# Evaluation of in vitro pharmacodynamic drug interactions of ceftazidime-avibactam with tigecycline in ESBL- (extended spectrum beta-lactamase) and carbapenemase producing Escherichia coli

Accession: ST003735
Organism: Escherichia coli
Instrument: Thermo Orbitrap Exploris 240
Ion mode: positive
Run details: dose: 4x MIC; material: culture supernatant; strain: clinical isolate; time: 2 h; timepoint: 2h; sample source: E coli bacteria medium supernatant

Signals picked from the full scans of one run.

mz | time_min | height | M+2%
72.0806 | 0.02 | 1.9e6 | -
86.0963 | 0.04 | 3.3e6 | -
86.0963 | 0.07 | 3.1e6 | -
86.0963 | 0.10 | 3.2e6 | -
166.0861 | 0.12 | 4.2e6 | -
74.0600 | 0.13 | 5.3e5 | -
60.0443 | 0.18 | 7.8e5 | -
132.1017 | 0.21 | 5.5e6 | -
86.0963 | 0.21 | 3.2e6 | -
166.0860 | 0.23 | 4.4e6 | -
118.0861 | 0.23 | 2.5e6 | -
150.0581 | 0.23 | 2.4e6 | -
132.0653 | 0.23 | 1.7e6 | -
131.1177 | 0.23 | 6.5e5 | -
132.0653 | 0.27 | 1.7e6 | -
60.0443 | 0.27 | 8.6e5 | -
72.0806 | 0.30 | 1.9e6 | -
130.0497 | 0.30 | 1.0e6 | -
86.0963 | 0.32 | 3.2e6 | -
60.0443 | 0.32 | 8.3e5 | -
166.0860 | 0.35 | 4.0e6 | -
76.0391 | 0.35 | 5.2e5 | -
118.0861 | 0.37 | 2.5e6 | -
90.0548 | 0.40 | 2.0e6 | -
86.0963 | 0.46 | 3.1e6 | -
132.0654 | 0.51 | 1.7e6 | -
104.0706 | 0.51 | 9.9e5 | -
131.1177 | 0.52 | 6.4e5 | -
150.0581 | 0.58 | 2.4e6 | -
120.0653 | 0.58 | 1.6e6 | -
132.0653 | 0.58 | 1.6e6 | -
86.0962 | 0.60 | 3.3e6 | -
72.0806 | 0.60 | 1.8e6 | -
74.0599 | 0.60 | 5.7e5 | -
76.0391 | 0.67 | 5.3e5 | -
708.5104 | 0.69 | 1.4e6 | 15
654.3309 | 0.69 | 6.6e5 | -
628.1938 | 0.71 | 1.2e6 | 35
130.0497 | 0.71 | 1.1e6 | -
685.4344 | 0.71 | 1.0e6 | -
371.1010 | 0.71 | 8.9e5 | -
391.2841 | 0.71 | 8.9e5 | -
778.5155 | 0.71 | 6.6e5 | -
554.1752 | 0.71 | 5.9e5 | 26
333.2996 | 0.72 | 5.8e6 | -
485.2893 | 0.72 | 4.7e6 | 10
502.3159 | 0.72 | 3.1e6 | -
600.4673 | 0.72 | 2.4e6 | -
72.0806 | 0.72 | 1.9e6 | -
644.4934 | 0.72 | 1.8e6 | 11
526.4309 | 0.72 | 1.7e6 | -
482.4047 | 0.72 | 1.6e6 | -
570.4569 | 0.72 | 1.5e6 | -
438.3787 | 0.72 | 1.3e6 | -
614.4829 | 0.72 | 1.2e6 | -
688.5195 | 0.72 | 1.2e6 | -
406.2433 | 0.72 | 1.1e6 | -
399.2504 | 0.72 | 1.1e6 | -
658.5091 | 0.72 | 9.7e5 | -
496.4202 | 0.72 | 9.5e5 | -
584.4725 | 0.72 | 8.7e5 | -
540.4463 | 0.72 | 8.2e5 | -
452.3942 | 0.72 | 8.1e5 | -
702.5349 | 0.72 | 6.8e5 | -
418.2433 | 0.72 | 6.2e5 | -
377.3260 | 0.72 | 6.0e5 | -
628.4984 | 0.72 | 6.0e5 | -
422.2534 | 0.72 | 5.7e5 | -
350.3262 | 0.74 | 4.0e6 | 6
512.4151 | 0.74 | 3.4e6 | -
468.3891 | 0.74 | 3.3e6 | 4
556.4412 | 0.74 | 3.0e6 | 6
424.3630 | 0.74 | 3.0e6 | -
318.2400 | 0.74 | 1.6e6 | -
380.3368 | 0.74 | 1.2e6 | -
504.3232 | 0.74 | 1.2e6 | -
363.3102 | 0.74 | 1.1e6 | -
394.3524 | 0.74 | 9.3e5 | -
484.3839 | 0.74 | 9.3e5 | -
151.0963 | 0.74 | 8.7e5 | -
440.3578 | 0.74 | 8.6e5 | -
319.2840 | 0.74 | 8.6e5 | -
732.5456 | 0.74 | 7.8e5 | -
528.4102 | 0.74 | 7.6e5 | -
396.3317 | 0.74 | 7.3e5 | -
475.2969 | 0.74 | 6.8e5 | -
572.4361 | 0.74 | 5.6e5 | -
269.1381 | 0.74 | 5.6e5 | -
73.7175 | 0.74 | 5.4e5 | -
680.4791 | 0.75 | 6.9e6 | 11
280.2632 | 0.75 | 4.9e6 | -
536.1648 | 0.75 | 3.8e6 | 26
432.2378 | 0.75 | 1.7e6 | -
610.1833 | 0.75 | 1.1e6 | 35
702.2124 | 0.75 | 8.5e5 | 45
270.2426 | 0.75 | 8.5e5 | -
279.2316 | 0.75 | 8.0e5 | -
334.2350 | 0.75 | 7.5e5 | -
776.2310 | 0.75 | 6.0e5 | -
263.2367 | 0.75 | 5.2e5 | -
